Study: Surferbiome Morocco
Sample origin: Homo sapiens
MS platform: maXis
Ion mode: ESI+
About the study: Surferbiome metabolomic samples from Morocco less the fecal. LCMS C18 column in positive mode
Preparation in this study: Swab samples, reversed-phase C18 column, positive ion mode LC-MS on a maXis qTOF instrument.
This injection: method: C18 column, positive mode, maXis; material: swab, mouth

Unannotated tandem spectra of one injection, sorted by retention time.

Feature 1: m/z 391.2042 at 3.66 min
99.047	42
143.076	42
143.110	42
153.096	38
167.073	44
172.116	42
203.098	45
213.113	97
217.146	54
219.093	77
227.134	74
231.126	37
233.079	61
235.135	48
245.144	89
258.137	100
285.086	41
293.178	55
306.098	39
309.111	37
359.150	79
371.147	41
372.152	51
372.209	51
373.186	71
375.193	58
389.207	48
389.249	74

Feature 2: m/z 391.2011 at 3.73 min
125.098	24
137.062	17
143.104	20
151.077	24
153.093	21
154.064	22
163.076	16
167.074	36
171.107	28
191.106	20
195.104	48
197.085	17
208.092	25
217.131	15
219.065	16
227.132	31
228.134	18
228.158	19
245.142	58
247.060	16
258.133	15
284.158	15
359.204	16
373.181	26
373.213	19
375.145	18
389.167	29
389.250	100

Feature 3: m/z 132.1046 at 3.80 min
86.099	100
87.101	24
88.048	9
105.075	11
113.061	10
113.970	14
115.075	13
132.106	83

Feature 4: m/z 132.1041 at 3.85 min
86.099	79
105.071	14
111.040	17
132.105	100

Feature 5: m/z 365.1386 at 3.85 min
85.066	13
107.102	14
121.121	15
137.100	20
148.122	12
167.073	29
179.108	12
183.101	14
185.114	12
203.131	19
203.138	12
207.163	12
229.161	14
243.101	15
249.152	13
251.106	12
259.254	13
308.211	17
325.142	12
328.264	17
345.177	12
345.236	17
346.276	23
349.198	14
349.240	19
363.189	18
363.231	29
365.140	100

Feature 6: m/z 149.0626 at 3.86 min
88.954	1
93.073	2
97.007	1
100.980	1
103.952	1
105.036	20
106.037	1
107.055	1
112.953	1
121.066	2
131.038	1
132.002	2
139.870	1
149.063	100

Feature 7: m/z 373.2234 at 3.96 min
95.090	31
99.048	23
107.086	20
111.086	23
125.100	50
135.080	26
144.081	28
149.062	40
157.085	25
163.077	26
170.119	21
176.142	30
183.101	31
184.073	30
185.120	26
189.115	23
195.102	18
197.120	24
223.067	20
225.111	18
227.131	24
293.210	22
343.156	21
355.225	23
357.227	26
371.212	18
371.238	45
373.224	100

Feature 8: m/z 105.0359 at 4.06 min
77.041	5
103.060	6
105.036	100

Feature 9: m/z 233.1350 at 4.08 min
91.055	29
105.035	19
105.071	17
106.074	14
117.073	22
121.066	17
129.073	21
132.089	18
137.023	22
149.101	16
155.086	17
159.118	14
161.002	16
162.081	16
168.057	14
178.084	18
179.091	16
187.084	16
190.072	16
192.092	21
203.056	16
204.095	35
205.100	15
217.161	20
218.113	14
227.282	17
231.168	17
233.136	100

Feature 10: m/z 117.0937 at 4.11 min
80.450	41
99.044	94
117.095	100

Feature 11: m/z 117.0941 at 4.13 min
75.028	88
90.057	44
117.093	100

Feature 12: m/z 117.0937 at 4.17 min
116.071	41
117.094	100

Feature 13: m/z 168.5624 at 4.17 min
81.075	19
97.990	22
98.980	42
105.036	100
115.011	72
123.121	40
125.064	39
130.999	25
133.023	32
133.066	32
133.859	35
135.122	31
141.052	45
147.040	22
148.987	6
151.005	15
151.077	32
153.022	19
157.054	5
166.054	52

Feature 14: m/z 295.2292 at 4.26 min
93.073	55
99.050	44
99.082	60
109.068	85
113.098	76
131.088	61
137.051	38
137.133	62
149.096	37
149.133	39
151.114	41
160.994	35
165.128	59
175.152	41
179.146	52
189.113	82
191.086	41
195.142	64
235.138	100
242.194	36
250.225	42
261.181	35
276.209	51
276.239	44
277.178	52
277.217	79
278.224	50
279.199	49

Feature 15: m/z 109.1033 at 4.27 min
77.004	6
107.092	6
109.103	100

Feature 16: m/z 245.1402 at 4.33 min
75.089	31
97.105	27
99.081	33
104.043	32
134.100	28
143.073	32
144.965	27
146.126	31
153.093	27
155.072	33
155.095	31
171.100	29
173.137	33
174.968	29
179.046	28
187.155	33
189.116	41
209.153	38
210.164	35
211.135	28
215.024	27
227.126	44
227.207	28
229.148	26
234.982	29
235.162	37
243.210	27
245.141	100

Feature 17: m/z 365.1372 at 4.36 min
85.065	16
95.088	20
113.994	18
125.097	16
150.088	15
154.047	17
160.997	16
163.112	16
167.111	26
181.028	17
191.012	18
192.137	17
195.141	15
203.149	15
211.096	23
223.137	18
227.123	15
231.098	21
237.021	46
243.108	18
245.095	15
250.222	19
347.148	15
347.286	21
363.179	22
363.212	29
363.267	22
365.140	100

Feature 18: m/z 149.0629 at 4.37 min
85.871	5
105.036	24
105.057	5
106.039	8
107.090	5
113.149	5
116.140	4
149.063	100

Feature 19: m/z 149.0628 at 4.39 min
82.993	1
88.020	3
97.996	3
100.890	2
105.036	21
106.044	3
121.038	2
126.158	2
131.068	3
131.977	2
139.060	2
143.900	2
149.063	100

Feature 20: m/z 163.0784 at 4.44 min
75.084	3
91.057	2
92.901	7
105.037	54
106.043	7
114.903	4
119.052	7
123.058	8
131.049	7
133.073	7
135.000	2
135.048	6
163.079	100

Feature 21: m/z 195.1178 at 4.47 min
80.057	11
82.992	100
95.086	11
96.093	10
97.069	11
101.060	10
106.074	11
107.051	11
108.094	9
109.873	9
111.951	8
121.101	11
125.101	19
127.066	9
133.087	15
135.124	14
139.053	47
140.904	10
153.022	11
165.047	12
166.106	11
172.082	17
172.116	10
177.131	13
177.168	17
180.047	16
184.097	15
195.118	9

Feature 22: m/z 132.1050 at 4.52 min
86.099	100
94.993	9
132.104	79

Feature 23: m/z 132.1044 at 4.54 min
86.099	100
113.966	18
132.104	72

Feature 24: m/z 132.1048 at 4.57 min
86.099	45
88.053	3
91.029	5
97.990	12
113.969	6
132.104	100

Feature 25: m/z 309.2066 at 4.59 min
83.089	26
98.064	24
109.105	22
111.091	25
117.090	28
125.102	27
127.082	31
127.113	24
143.106	23
147.117	75
148.124	23
151.112	22
163.113	23
165.098	22
179.153	27
182.091	23
203.116	28
214.122	23
223.150	24
239.086	28
255.184	23
260.135	26
280.192	26
291.202	55
292.204	42
293.175	41
295.215	27
309.202	100

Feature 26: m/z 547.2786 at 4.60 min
125.064	10
125.103	11
159.126	9
171.105	10
178.126	9
213.112	8
227.130	26
233.082	15
233.119	11
261.113	9
307.148	9
309.202	8
337.105	100
338.109	19
341.167	8
359.172	14
373.195	8
383.209	9
387.208	8
397.219	11
401.214	23
457.300	8
511.316	9
529.263	23
529.310	9
532.299	10
544.297	10
545.354	9

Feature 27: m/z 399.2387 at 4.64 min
99.044	38
109.107	43
111.122	28
114.037	28
125.097	42
155.109	48
179.009	29
180.144	28
181.114	30
194.130	30
211.134	46
227.128	37
257.216	100
258.215	64
267.106	30
277.199	29
318.218	31
339.249	42
346.219	28
363.222	28
365.231	40
381.216	37
381.223	33
381.261	33
382.226	42
388.659	29
397.211	30
397.299	37

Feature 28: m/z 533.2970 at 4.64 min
109.070	66
109.107	53
111.083	56
135.087	58
157.089	64
171.103	57
174.117	46
175.152	62
184.072	58
189.109	58
199.102	55
205.105	52
227.131	68
249.147	53
253.147	66
261.109	49
309.198	48
309.210	61
311.145	67
337.102	48
355.212	100
356.214	70
415.236	48
478.327	46
513.259	48
515.226	48
515.288	67
530.368	69

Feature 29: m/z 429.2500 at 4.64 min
93.071	73
96.091	50
125.098	100
143.109	75
149.063	67
163.079	67
175.112	58
191.150	89
207.141	58
209.082	50
209.161	57
211.101	60
241.149	65
248.120	58
249.116	48
286.153	48
367.268	69
375.216	53
376.278	52
377.229	53
395.249	48
395.281	65
397.226	50
411.238	76
411.279	63
413.252	99
422.858	48
427.303	48

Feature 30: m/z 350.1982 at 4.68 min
125.095	42
127.032	27
135.122	28
147.885	25
149.065	43
160.080	29
162.092	36
174.092	27
179.155	25
180.106	32
182.118	25
184.077	26
188.107	29
190.089	30
195.141	25
212.079	26
218.079	38
223.133	50
269.142	59
286.182	53
295.227	34
303.074	27
304.198	31
315.199	30
332.194	32
332.233	28
348.178	27
350.200	100

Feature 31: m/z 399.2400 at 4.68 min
95.051	37
95.094	41
107.086	48
109.068	35
125.097	35
129.054	31
135.118	32
139.114	49
171.103	32
179.163	34
184.143	31
189.117	37
192.110	33
193.090	33
207.140	56
209.070	33
211.135	85
213.111	34
261.168	32
270.136	32
361.237	69
363.703	32
365.262	46
379.246	69
383.244	79
397.235	33
397.254	44
399.235	100

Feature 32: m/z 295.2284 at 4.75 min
85.068	22
93.085	33
95.085	29
96.093	24
97.069	42
99.083	23
105.073	24
109.053	24
111.082	23
120.082	29
121.106	41
123.077	25
150.054	24
157.092	37
180.109	23
195.060	42
197.020	23
203.149	27
203.183	23
211.081	32
259.213	45
265.138	24
275.209	23
277.221	100
278.160	26
279.165	23
288.154	23
293.262	23

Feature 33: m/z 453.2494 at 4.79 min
95.085	8
97.103	12
101.063	11
107.088	9
111.085	10
125.108	11
172.847	9
181.130	20
189.132	11
207.135	11
209.122	10
227.132	10
233.081	20
245.134	9
261.113	11
269.139	8
318.244	8
335.224	11
362.273	8
416.258	11
417.261	10
434.297	8
435.246	14
450.116	9
451.265	20
451.323	9
451.355	11
453.248	100

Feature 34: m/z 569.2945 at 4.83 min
125.097	9
169.137	8
177.062	12
187.117	13
213.113	13
227.135	14
237.114	12
242.123	12
261.124	9
303.199	9
304.198	9
321.206	9
323.156	12
323.184	14
395.241	10
401.222	9
409.177	12
409.221	11
437.234	9
531.326	13
532.249	9
537.356	11
551.309	9
567.279	19
567.305	26
567.347	19
567.406	9
569.293	100

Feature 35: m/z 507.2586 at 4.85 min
111.118	4
125.117	4
127.115	4
165.129	5
171.121	4
221.108	4
222.189	4
231.098	5
245.136	9
258.113	4
261.113	100
262.114	14
264.200	4
267.155	9
269.137	10
273.183	5
294.157	5
307.252	4
326.154	4
336.173	4
351.268	4
382.178	4
487.297	4
488.383	4
489.321	4
489.372	4
504.320	4
505.291	5

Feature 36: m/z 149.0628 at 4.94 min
87.041	5
93.075	4
97.017	4
105.036	26
105.084	1
106.038	5
121.033	3
132.005	4
133.085	5
149.063	100

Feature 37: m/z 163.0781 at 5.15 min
75.904	12
102.971	18
105.037	42
106.041	27
135.119	5
163.079	100

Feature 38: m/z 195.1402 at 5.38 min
91.059	49
93.074	64
95.049	42
99.044	39
105.038	99
107.051	50
109.964	68
111.120	55
121.071	38
123.122	14
133.103	56
135.117	100
140.086	51
152.145	46
160.989	56
161.100	51
177.128	25
180.149	53
183.079	32

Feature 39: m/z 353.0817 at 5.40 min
100.087	12
103.077	29
104.860	13
109.070	14
110.073	13
111.047	13
123.089	12
139.118	14
145.106	13
147.114	12
164.081	12
177.165	14
181.092	16
187.155	15
219.178	15
222.160	17
223.067	14
223.174	17
231.161	13
263.209	13
264.265	15
279.237	20
291.226	12
299.128	12
311.237	13
335.270	14
342.696	17
353.081	100

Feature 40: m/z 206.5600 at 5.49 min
105.035	92
106.044	18
107.092	18
119.093	18
143.088	12
150.133	43
153.091	14
160.996	100
161.027	4
162.000	14
162.990	6
177.004	17
179.002	64
180.007	15
187.133	19
194.977	23
195.054	100
196.131	25
197.015	43
204.063	22

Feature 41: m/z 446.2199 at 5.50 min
86.100	18
123.085	4
129.046	4
130.162	5
132.073	4
132.105	100
133.106	16
149.064	9
163.069	4
176.077	4
201.152	5
211.934	4
231.179	4
234.160	4
244.206	4
258.116	4
273.183	4
283.242	4
286.187	4
305.161	4
307.234	4
312.284	6
315.117	5
325.236	4
349.236	5
382.302	4
412.250	5
444.329	4

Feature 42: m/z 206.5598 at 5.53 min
87.089	14
104.043	13
105.036	100
106.041	11
119.075	14
143.007	8
147.986	16
150.134	13
160.993	44
161.070	7
163.023	9
165.167	9
179.006	25
180.002	10
186.106	12
187.119	19
190.130	10
190.797	9
194.974	11
195.052	48
195.085	12
196.126	15
197.014	38
198.020	14
198.059	15
201.007	14
204.059	17
205.013	9

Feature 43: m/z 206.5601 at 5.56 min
94.065	14
105.035	100
106.039	13
107.094	10
150.086	11
160.993	71
161.017	6
179.003	29
180.007	13
182.969	10
186.042	16
187.079	6
189.096	8
189.132	10
190.155	11
192.065	10
195.052	54
197.017	29
201.004	9
204.048	13

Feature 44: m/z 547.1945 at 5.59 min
125.097	4
149.065	3
171.106	3
186.240	3
191.146	3
193.091	3
193.138	3
206.195	3
229.143	3
233.082	12
249.189	3
327.192	3
337.106	100
337.172	4
338.110	21
339.115	4
340.158	3
343.252	3
361.265	3
363.275	3
393.223	4
442.908	3
451.255	3
528.317	4
531.337	3
531.387	3
545.304	4
545.345	9

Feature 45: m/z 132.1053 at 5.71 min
86.098	64
87.102	10
108.883	9
132.105	100

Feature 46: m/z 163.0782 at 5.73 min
98.980	5
105.036	62
105.118	8
106.041	7
119.051	35
126.959	7
135.041	11
163.079	100

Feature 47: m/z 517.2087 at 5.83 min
88.079	5
104.110	25
105.038	15
113.063	9
149.062	100
150.063	13
172.116	6
181.038	5
184.076	55
193.089	27
194.090	5
198.107	5
205.134	5
213.116	6
227.141	5
233.083	7
255.228	5
258.113	5
261.115	5
307.121	19
337.275	6
351.160	8
353.146	5
443.263	7
498.375	5
502.326	5
514.357	5
515.327	5

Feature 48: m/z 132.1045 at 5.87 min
86.098	46
90.903	14
113.967	13
132.105	100

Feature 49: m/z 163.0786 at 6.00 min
84.909	4
84.984	2
86.063	4
96.999	3
104.955	3
105.036	70
105.063	2
106.041	10
107.084	4
121.099	3
121.971	1
131.084	2
163.079	100

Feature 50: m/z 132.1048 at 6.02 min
86.100	37
87.104	6
115.966	14
122.121	13
132.104	100

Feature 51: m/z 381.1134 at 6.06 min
94.069	6
102.074	7
113.134	6
122.097	7
126.131	6
129.873	6
147.122	7
170.078	6
175.022	11
184.087	8
190.120	6
200.081	9
201.157	7
203.152	6
206.989	7
217.199	9
221.121	8
271.179	7
273.278	8
279.262	6
318.099	8
328.132	6
342.832	6
359.232	6
362.283	7
367.714	10
379.239	6
381.114	100
